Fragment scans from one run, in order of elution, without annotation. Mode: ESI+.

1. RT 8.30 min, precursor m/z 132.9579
strong (>30%): 101.0128 88.9775
medium (5-30%): 105.0829 88.0652 87.0513
weak (<5%): 115.0341 97.1213 90.0474

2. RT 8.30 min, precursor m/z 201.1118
strong (>30%): 183.1072 129.0798
medium (5-30%): 169.0506 155.0403 147.0761 111.1081
weak (<5%): 173.0776 171.1300 157.0236 101.1172

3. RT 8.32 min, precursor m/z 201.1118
strong (>30%): 183.1228 129.0815
medium (5-30%): 169.0651 155.0514 147.0776 111.1183
weak (<5%): 183.7897 173.1053 171.0653 165.1151 157.0628 153.1647

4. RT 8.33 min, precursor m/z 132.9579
strong (>30%): 88.9637
medium (5-30%): 105.0522 100.9648 88.0406 87.0406 86.1236
weak (<5%): 115.0953 97.0726 91.0323 90.0762

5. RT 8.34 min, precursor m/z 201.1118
strong (>30%): 183.1095 129.0375
medium (5-30%): 155.0453 147.0565 111.1329
weak (<5%): 173.1199 171.0130 169.0385 165.1242 157.0017

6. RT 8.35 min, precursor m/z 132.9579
strong (>30%): 101.0392 88.9916
medium (5-30%): 105.0874 88.1234
weak (<5%): 115.0218 97.0424 90.0723

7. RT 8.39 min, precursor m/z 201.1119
strong (>30%): 183.1119 129.0774
medium (5-30%): 155.0363 147.0736 111.0977
weak (<5%): 173.1133 171.9891 171.0457 169.0872 165.1067 157.0444 101.1285

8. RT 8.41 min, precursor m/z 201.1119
strong (>30%): 183.1060 129.1042
medium (5-30%): 171.0406 169.0798 155.0743 147.1205 111.1248
weak (<5%): 173.1120 165.2152 157.1289 153.1347

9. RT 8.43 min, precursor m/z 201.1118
strong (>30%): 183.1027 129.0867
medium (5-30%): 169.0220 155.0399 147.0565 111.0927
weak (<5%): 173.0897 170.9889 165.1557 157.0093 153.1314 101.1059

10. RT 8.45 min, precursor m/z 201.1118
strong (>30%): 183.0689 129.0501
medium (5-30%): 170.9952 168.9919 155.0192 147.0168 111.0614
weak (<5%): 173.1216 165.2033 157.0205

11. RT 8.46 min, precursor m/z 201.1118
strong (>30%): 183.1192 129.0888 111.1138
medium (5-30%): 171.0732 169.0853 155.0593 147.0733
weak (<5%): 173.2078 165.1309 157.0428 101.1384

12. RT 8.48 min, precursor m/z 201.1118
strong (>30%): 183.1299 129.1089
medium (5-30%): 171.0379 169.1451 155.0638 147.1670 111.1289
weak (<5%): 173.1095 165.1234 157.0654 153.1853

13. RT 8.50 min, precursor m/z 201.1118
strong (>30%): 183.0987 129.0781
medium (5-30%): 171.0225 155.0607 147.0902 111.1106
weak (<5%): 173.1665 169.0536 165.1425 157.0656 153.1065

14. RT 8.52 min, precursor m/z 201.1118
strong (>30%): 183.0821 129.1038
medium (5-30%): 171.0081 169.0393 155.0516 147.1053 111.0978
weak (<5%): 173.0816 165.0737 157.0272 101.0975

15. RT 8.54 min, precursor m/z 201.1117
strong (>30%): 183.0697 129.0853
medium (5-30%): 170.9866 169.0539 155.0558 147.0845 111.0948
weak (<5%): 173.1226 165.1693 157.0866 153.0932 101.1015

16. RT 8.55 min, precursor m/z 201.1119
strong (>30%): 183.1205 129.0660
medium (5-30%): 171.0284 155.0618 147.0612 111.0715
weak (<5%): 173.1718 168.9944 157.0190 153.0883

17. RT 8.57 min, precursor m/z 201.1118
strong (>30%): 183.0863 129.0766
medium (5-30%): 171.0080 169.0107 155.0524 147.0513 111.0605
weak (<5%): 173.1147 165.1620 156.9913 101.1014

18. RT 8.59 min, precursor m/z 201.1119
strong (>30%): 183.1035 129.0559
medium (5-30%): 171.0213 155.0476 147.1929 111.1141
weak (<5%): 173.1231 169.0456 165.1209 157.0288 153.1390 137.1263 101.1170

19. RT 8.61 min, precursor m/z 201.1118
strong (>30%): 183.0694 129.0605
medium (5-30%): 173.1039 171.0101 169.0045 155.0501 147.0605 111.0598
weak (<5%): 165.0898 157.0167 153.1791 101.1011

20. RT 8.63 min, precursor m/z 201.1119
strong (>30%): 183.1057 129.0963
medium (5-30%): 173.1406 171.0230 169.0550 155.0510 147.0741 111.0930
weak (<5%): 157.0384 153.1540 101.1174

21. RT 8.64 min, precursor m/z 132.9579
strong (>30%): 101.0402 89.0085
medium (5-30%): 105.0560 88.0575
weak (<5%): 115.0853 97.1186 90.0125

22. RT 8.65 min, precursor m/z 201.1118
strong (>30%): 183.1258 129.0787
medium (5-30%): 171.0248 169.1194 155.0765 147.1089 111.1141
weak (<5%): 173.0991 157.1161 137.0741 101.1216

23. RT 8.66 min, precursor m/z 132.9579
strong (>30%): 101.0192 88.9543
medium (5-30%): 115.0569 86.1117
weak (<5%): 97.0898 90.0925

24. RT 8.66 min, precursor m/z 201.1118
strong (>30%): 183.1465 129.0960
medium (5-30%): 171.0465 155.0657 147.0746 111.1211
weak (<5%): 173.1457 169.0728 165.1950 157.0657 153.1599

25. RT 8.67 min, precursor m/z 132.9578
strong (>30%): 101.0390 88.9663
medium (5-30%): 115.0532 105.0570 88.0464 87.0844 86.1139
weak (<5%): 97.1337 90.1201

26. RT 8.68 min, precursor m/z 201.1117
strong (>30%): 183.1127 129.0891
medium (5-30%): 171.0245 169.0693 155.0703 147.0333 111.1115
weak (<5%): 173.1404 165.1266 157.1333 101.0914

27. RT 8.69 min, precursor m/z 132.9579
strong (>30%): 101.0486 88.9748
medium (5-30%): 105.0842 89.9695 88.1205 87.0665 86.1175
weak (<5%): 115.0732

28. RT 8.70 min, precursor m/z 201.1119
strong (>30%): 183.1204 129.0939
medium (5-30%): 170.9319 169.0586 155.0865 147.0813 111.1035
weak (<5%): 173.1078 165.1495 157.0840 153.1171 101.1266

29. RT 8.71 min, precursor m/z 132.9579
strong (>30%): 101.0592 89.0080
medium (5-30%): 115.1466 105.0726 87.0896
weak (<5%): 97.1117 91.1065 90.0533 88.0587

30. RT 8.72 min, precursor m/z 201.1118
strong (>30%): 183.1007 129.0839
medium (5-30%): 170.9815 169.0237 155.0598 147.0430 111.0902
weak (<5%): 173.0785 165.1086 156.9943

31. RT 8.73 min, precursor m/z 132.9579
strong (>30%): 101.0400 88.9982
medium (5-30%): 105.0464 88.0699 87.1034
weak (<5%): 115.1173 90.1185

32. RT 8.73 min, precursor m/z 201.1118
strong (>30%): 183.1035 129.0479
medium (5-30%): 170.9935 169.0856 155.0312 147.1544 111.0983
weak (<5%): 173.0752 165.1292 156.9806

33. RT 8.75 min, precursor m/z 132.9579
strong (>30%): 101.0121 88.9813
medium (5-30%): 105.1407 87.1056
weak (<5%): 115.0562 97.0280 91.0518 90.0897 88.0225

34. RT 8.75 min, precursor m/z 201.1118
strong (>30%): 183.0710 129.0514
medium (5-30%): 170.9549 169.0232 155.0653 147.0767 111.0659
weak (<5%): 173.0732 165.1359 157.0838 101.1397

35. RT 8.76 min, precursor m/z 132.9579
strong (>30%): 101.0107 88.9555
medium (5-30%): 105.0728 88.1208 87.0624
weak (<5%): 118.9589 115.0921 97.0054 91.0816 90.0312

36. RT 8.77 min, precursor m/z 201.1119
strong (>30%): 183.1115 129.0746
medium (5-30%): 169.0328 155.0453 147.0745 111.0987
weak (<5%): 186.1952 173.1524 171.0321 165.0890 157.0257 101.1393

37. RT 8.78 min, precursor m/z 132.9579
strong (>30%): 101.0381 88.9626
medium (5-30%): 105.0841 88.0577 87.0723
weak (<5%): 115.0402 97.1048 90.0880

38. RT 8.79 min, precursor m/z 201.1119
strong (>30%): 183.1127 129.0528
medium (5-30%): 169.0619 155.0119 147.0788 111.0793
weak (<5%): 186.1503 184.0555 173.0958 171.0908 165.0344 157.0337 101.0922

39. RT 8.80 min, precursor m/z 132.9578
strong (>30%): 101.0208 88.9774
medium (5-30%): 105.0063 88.0327 87.0391 86.0841
weak (<5%): 115.0276 97.0564 90.0609

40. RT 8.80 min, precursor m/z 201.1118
strong (>30%): 183.1041 129.0732
medium (5-30%): 184.0561 169.0780 155.0702 147.0710 111.0759
weak (<5%): 186.1503 173.0870 171.0775 165.0733 157.1140 101.1016

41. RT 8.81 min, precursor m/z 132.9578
strong (>30%): 101.0493 89.0383
medium (5-30%): 105.1315 87.0881
weak (<5%): 97.0450 90.0078 88.0808

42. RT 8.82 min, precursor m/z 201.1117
strong (>30%): 183.0617 129.0443
medium (5-30%): 184.0424 169.0018 155.0030 146.9959 111.0741
weak (<5%): 186.0685 173.1221 170.8909 165.1204 156.9945 153.1816 101.0694

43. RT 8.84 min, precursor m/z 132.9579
strong (>30%): 101.0686 88.9957
medium (5-30%): 115.1029 105.1040 88.1072 87.0694 86.1114
weak (<5%): 97.1314 91.0578 90.1025

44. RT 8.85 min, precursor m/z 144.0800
strong (>30%): 127.1170 126.1339 117.1577 116.1567 112.0913 84.0963
medium (5-30%): 118.1167 115.1331 102.0581 101.1028 88.1139
weak (<5%): 114.0530 113.1473 103.0985

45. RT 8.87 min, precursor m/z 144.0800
strong (>30%): 127.1019 112.1223 98.0881 84.0565
medium (5-30%): 128.0603 126.0039 118.1247 109.1317 101.0823 100.1397 89.0486 88.1030 85.0375
weak (<5%): 114.0916

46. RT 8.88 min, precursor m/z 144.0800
strong (>30%): 127.1210 126.1304 117.1289 112.1232
medium (5-30%): 113.0391 101.0039 99.9998 88.0866
weak (<5%): 114.0935 107.0500 58.0083 56.9479

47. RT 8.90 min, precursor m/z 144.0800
strong (>30%): 127.0473 117.1598 112.0569
medium (5-30%): 130.0931 101.0437 99.1207
weak (<5%): 102.0941 100.0200 95.9607 70.0985

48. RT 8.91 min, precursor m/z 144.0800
strong (>30%): 117.0924
medium (5-30%): 126.1297 116.1305 112.0655 103.1251 101.0777 84.1178
weak (<5%): 101.9512 85.1057

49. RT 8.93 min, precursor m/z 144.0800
strong (>30%): 127.0860 117.1573 112.0883
medium (5-30%): 126.1540 100.0056 99.1246
weak (<5%): 100.9876 57.0237 56.0721

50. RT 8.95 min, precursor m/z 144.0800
strong (>30%): 127.0924 126.1264 112.1520 101.0267
medium (5-30%): 128.1044 118.1517 115.0524 103.0222 100.0785 85.0803
weak (<5%): 102.1193

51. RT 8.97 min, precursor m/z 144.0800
strong (>30%): 127.1069 98.0859
medium (5-30%): 126.1380 117.0996 111.0896 100.9536 84.1031
weak (<5%): 140.1111 103.0032 86.0807 84.9985 70.0939 60.0745

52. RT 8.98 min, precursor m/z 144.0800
strong (>30%): 127.0429 112.1518
medium (5-30%): 126.1104 117.1319 116.1519 113.1440 109.0278 99.0842 85.0845
weak (<5%): 129.0907 103.0534

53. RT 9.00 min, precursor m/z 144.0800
strong (>30%): 127.0858 126.1456 112.1025 99.0575
medium (5-30%): 128.1537 117.1430 115.1206 113.1405 111.1457 101.0598
weak (<5%): 129.1129 114.1420 100.0632 83.0545

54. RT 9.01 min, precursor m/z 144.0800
strong (>30%): 127.1049 112.0895 98.1102
medium (5-30%): 126.1498 117.1021 115.0742 113.0175 111.1121 102.0762 101.0841 100.0271
weak (<5%): 129.0905 109.0952 85.0983

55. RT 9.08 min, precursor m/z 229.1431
strong (>30%): 211.1328 147.0853 129.1017
medium (5-30%): 193.1223 183.1473 111.1084
weak (<5%): 197.0598 187.1366 141.1025 83.0736

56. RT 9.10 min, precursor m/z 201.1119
strong (>30%): 183.0815 129.0579
medium (5-30%): 169.0275 147.0713 111.0785
weak (<5%): 201.1148 186.1173 173.1884 171.1002 165.1735 157.0468 155.0771 101.0682

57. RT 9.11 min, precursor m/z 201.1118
strong (>30%): 183.0811 129.0676
medium (5-30%): 169.0215 147.0682 111.0595
weak (<5%): 186.1464 173.1303 171.1089 165.0559 157.0424 155.0836 101.1253

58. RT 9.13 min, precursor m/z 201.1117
strong (>30%): 183.1211 129.0831
medium (5-30%): 169.0410 147.1017 111.0819
weak (<5%): 186.1568 173.0450 165.1252 157.0106 155.0546

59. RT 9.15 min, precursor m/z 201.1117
strong (>30%): 183.0972 129.0616
medium (5-30%): 173.1520 169.0654 147.0940 111.0955
weak (<5%): 186.1408 183.9933 171.0711 165.1556 156.9803 155.0939 153.1154 101.1046

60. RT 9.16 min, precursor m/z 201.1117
strong (>30%): 183.0782 129.0481
medium (5-30%): 169.0086 155.0531 147.0539 111.0765
weak (<5%): 186.1110 173.0925 171.0891 165.1667 156.9284 101.0840

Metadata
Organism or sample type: Homo sapiens
Acquired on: LTQ Orbitrap Velos (Thermo Scientific)
Material: maternal plasma
Data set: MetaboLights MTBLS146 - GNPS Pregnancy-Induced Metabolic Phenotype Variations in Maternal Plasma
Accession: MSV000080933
